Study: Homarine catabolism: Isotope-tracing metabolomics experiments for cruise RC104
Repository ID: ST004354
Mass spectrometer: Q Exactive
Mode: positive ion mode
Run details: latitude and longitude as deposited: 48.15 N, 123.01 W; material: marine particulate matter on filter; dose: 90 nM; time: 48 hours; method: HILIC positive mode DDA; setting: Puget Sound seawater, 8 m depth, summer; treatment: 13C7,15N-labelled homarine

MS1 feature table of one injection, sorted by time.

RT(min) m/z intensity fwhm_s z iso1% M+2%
8.73 181.1213 2.5e4 20 - - -
8.73 241.0186 2.0e4 25 - - -
8.73 179.9966 1.6e4 26 - - -
8.73 143.1133 1.6e4 13 - - -
8.73 217.1181 1.5e4 35 - - -
8.73 246.0993 1.4e4 12 - - -
8.73 178.7237 1.4e4 21 - - -
8.73 279.1587 1.3e4 113 - - -
8.73 267.1547 1.3e4 17 - - -
8.73 140.0042 1.2e4 42 - - -
8.73 225.1232 9.9e3 13 - - -
8.73 179.1208 9.7e3 12 - - -
8.75 84.0579 4.1e4 18 - - -
8.75 199.0412 4.1e4 32 - - -
8.75 88.0398 2.9e4 10 - - -
8.75 154.0620 2.1e4 16 - - -
8.75 163.1093 1.8e4 24 - - -
8.75 223.0798 1.5e4 10 - - -
8.75 147.0845 1.5e4 18 - - -
8.75 396.9696 1.4e4 35 - - -
8.75 209.0840 1.4e4 10 - - -
8.75 137.9801 1.3e4 30 - - -
8.75 328.1597 1.1e4 13 - - -
8.75 208.0929 1.0e4 13 - - -
8.75 179.1621 9.7e3 21 - - -
8.75 216.1229 9.7e3 10 - - -
8.77 182.0314 6.0e4 48 - - -
8.77 172.1330 3.1e4 38 - - -
8.77 256.0788 2.3e4 13 - - -
8.77 215.0879 1.4e4 24 - - -
8.77 143.0550 1.2e4 8 - - -
8.77 127.0502 1.2e4 10 - - -
8.79 174.0385 9.0e4 14 - - -
8.79 139.0726 5.5e4 18 - - -
8.79 206.1385 4.7e4 15 - - -
8.79 182.0783 3.2e4 18 - - -
8.79 84.0813 3.1e4 23 - - -
8.79 269.0102 3.0e4 37 - - -
8.79 190.0124 1.9e4 14 - - -
8.79 201.0388 1.6e4 42 - - -
8.79 140.0667 1.6e4 48 - - -
8.79 163.0978 1.6e4 26 - - -
8.79 186.0759 1.4e4 48 - - -
8.79 138.0661 9.9e3 6 - - -
8.79 384.4022 8.9e3 14 - - -
8.79 220.1653 8.6e3 6 - - -
8.81 265.1377 5.2e4 22 - - -
8.81 159.0651 4.0e4 19 - - -
8.81 200.1280 2.3e4 23 - - -
8.81 198.1121 1.8e4 13 - - -
8.81 99.0444 1.8e4 14 - - -
8.81 200.0420 1.2e4 35 - - -
8.81 188.0916 1.1e4 23 - - -
8.83 135.0301 4.2e4 16 - - -
8.83 213.1232 2.6e4 94 - - -
8.83 110.0351 2.3e4 14 - - -
8.83 183.0624 2.1e4 15 - - -
8.83 69.0454 2.0e4 110 - - -
8.83 185.1283 1.9e4 31 - - -
8.83 178.0629 1.4e4 17 - - -
8.83 213.0943 1.4e4 13 - - -
8.83 107.0606 1.3e4 62 - - -
8.83 199.0059 1.2e4 23 - - -
8.86 158.0811 3.7e4 22 - - -
8.86 153.0406 2.8e4 10 - - -
8.86 155.0602 2.7e4 17 - - -
8.86 226.9461 1.7e4 22 - - -
8.86 213.1264 1.2e4 16 - - -
8.86 172.1524 1.1e4 12 - - -
8.86 226.1071 1.0e4 35 - - -
8.86 110.0603 9.5e3 10 - - -
8.87 228.0799 2.6e4 14 - - -
8.87 141.1385 1.5e4 30 - - -
8.87 93.0218 1.3e4 22 - - -
8.87 208.1695 1.3e4 47 - - -
8.87 290.2687 1.3e4 14 - - -
8.87 330.9257 1.3e4 10 - - -
8.87 237.0902 1.2e4 13 - - -
8.90 240.1624 4.1e4 16 1 24 -
8.90 294.2020 2.5e4 18 - - -
8.90 241.1593 2.2e4 18 - - -
8.90 124.8974 1.7e4 54 - - -
8.90 149.0937 1.5e4 22 - - -
8.90 150.1034 1.0e4 9 - - -
8.92 237.1464 9.1e4 18 - - -
8.92 167.0676 4.5e4 105 - - -
8.92 190.0895 3.0e4 15 - - -
8.92 262.1453 2.2e4 20 - - -
8.92 343.2951 2.2e4 37 - - -
8.92 126.8953 2.0e4 47 - - -
8.92 95.0494 1.9e4 13 - - -
8.92 228.2320 1.4e4 95 - - -
8.92 384.3579 1.3e4 27 - - -
8.92 239.1528 9.7e3 14 - - -
8.94 216.0964 1.4e4 33 - - -
8.94 346.7856 1.2e4 34 - - -
8.94 121.0563 1.1e4 15 - - -
8.94 171.1854 1.1e4 53 - - -
8.96 122.0312 8.5e4 15 - - -
8.96 239.1591 3.5e4 17 - - -
